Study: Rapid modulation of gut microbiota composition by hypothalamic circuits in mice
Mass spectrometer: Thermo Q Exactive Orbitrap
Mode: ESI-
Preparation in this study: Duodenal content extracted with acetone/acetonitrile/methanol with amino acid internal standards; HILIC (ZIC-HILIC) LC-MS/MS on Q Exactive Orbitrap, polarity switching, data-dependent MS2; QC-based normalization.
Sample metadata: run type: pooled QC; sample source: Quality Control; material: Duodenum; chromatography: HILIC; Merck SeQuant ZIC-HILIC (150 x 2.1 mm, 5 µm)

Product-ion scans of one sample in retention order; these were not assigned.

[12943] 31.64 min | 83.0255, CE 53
major (above 25% of base peak): [83.0255]
minor (below 25%): [58.9049]

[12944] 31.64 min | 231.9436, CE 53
major (above 25% of base peak): [61.9883]
minor (below 25%): [99.9267 219.1986 91.9900 55.9245 89.9619]

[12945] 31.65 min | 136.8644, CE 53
major (above 25% of base peak): [136.8639 65.9985 91.9894 93.0356 54.0347]
minor (below 25%): [72.9424 73.9196]

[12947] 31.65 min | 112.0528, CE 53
major (above 25% of base peak): [112.0531 81.3138 100.0466 51.3337]

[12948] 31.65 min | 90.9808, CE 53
major (above 25% of base peak): [63.9703 78.6060 79.5951 65.9821 69.9482 72.4186 62.2248 68.6814]

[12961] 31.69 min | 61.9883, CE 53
major (above 25% of base peak): [61.9883]

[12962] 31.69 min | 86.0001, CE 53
major (above 25% of base peak): [86.0002]
minor (below 25%): [69.4538]

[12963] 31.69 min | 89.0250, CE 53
major (above 25% of base peak): [89.0251]
minor (below 25%): [77.4366 84.9638 53.6117 78.3804 67.7388 58.6626 54.6562 56.4504]

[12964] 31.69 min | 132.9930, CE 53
major (above 25% of base peak): [68.9959 115.0050 71.0140]
minor (below 25%): [72.9937 112.9872 67.9100 57.0795]

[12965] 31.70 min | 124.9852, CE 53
major (above 25% of base peak): [61.9884]
minor (below 25%): [96.9611 62.6903 100.1497 100.4258 97.7839 55.5553 89.4008 58.9953]

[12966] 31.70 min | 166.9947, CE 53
major (above 25% of base peak): [68.9961]
minor (below 25%): [130.4485 78.2410 75.2373 59.4866 91.9931 137.3071 64.8042]

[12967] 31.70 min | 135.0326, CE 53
major (above 25% of base peak): [92.0261 135.0328 65.0146 99.9271 91.9938 91.9890]
minor (below 25%): [78.9596 76.0306]

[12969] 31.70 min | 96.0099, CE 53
major (above 25% of base peak): [68.0143 50.0034 91.9927 96.0099]
minor (below 25%): [72.0235]

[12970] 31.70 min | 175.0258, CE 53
major (above 25% of base peak): [132.8433 100.7083 54.7938 117.0972 121.0068 72.4673]

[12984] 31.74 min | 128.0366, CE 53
major (above 25% of base peak): [128.0369 91.9911]
minor (below 25%): [121.7271 82.7366 75.4544 85.2501 72.1942 76.7514 63.8375 67.4877 68.7988]

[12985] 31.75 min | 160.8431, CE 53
major (above 25% of base peak): [160.8438]
minor (below 25%): [127.4883 118.8081 55.2300]

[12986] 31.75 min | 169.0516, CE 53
major (above 25% of base peak): [85.0302 83.0143 169.0516 91.9928 115.9204 50.0638]

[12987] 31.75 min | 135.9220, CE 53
major (above 25% of base peak): [61.9884]
minor (below 25%): [117.1436 76.0975]

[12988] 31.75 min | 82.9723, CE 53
major (above 25% of base peak): [75.2939]

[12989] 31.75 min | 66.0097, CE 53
major (above 25% of base peak): [66.0098]
minor (below 25%): [59.6738 55.9750]

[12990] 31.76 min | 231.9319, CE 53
major (above 25% of base peak): [61.9884]
minor (below 25%): [99.9268 198.1007 91.9913 87.0412 94.9961 60.0706]

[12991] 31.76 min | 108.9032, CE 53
major (above 25% of base peak): [83.5777 63.3235 55.7297 64.5845 58.9479]

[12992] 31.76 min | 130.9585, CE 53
major (above 25% of base peak): [89.4756 72.3728 126.0618 71.8665 57.0947 60.6121 56.0044]

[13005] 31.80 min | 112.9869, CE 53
major (above 25% of base peak): [68.9959]
minor (below 25%): [112.9870]

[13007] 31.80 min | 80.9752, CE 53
major (above 25% of base peak): [71.7615 62.6992 60.8383 50.0860]

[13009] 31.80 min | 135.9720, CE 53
major (above 25% of base peak): [61.9883]
minor (below 25%): [135.9724 91.9937 72.0232 62.9201]

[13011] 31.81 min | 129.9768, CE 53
major (above 25% of base peak): [61.9883]
minor (below 25%): [91.9937 62.5835 51.8527 54.9144 53.4529]

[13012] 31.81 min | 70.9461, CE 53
major (above 25% of base peak): [64.8031]

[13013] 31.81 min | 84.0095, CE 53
major (above 25% of base peak): [79.9317 75.7902 61.0821]

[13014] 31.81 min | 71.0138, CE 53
major (above 25% of base peak): [71.0140]
minor (below 25%): [68.9980 61.7119]
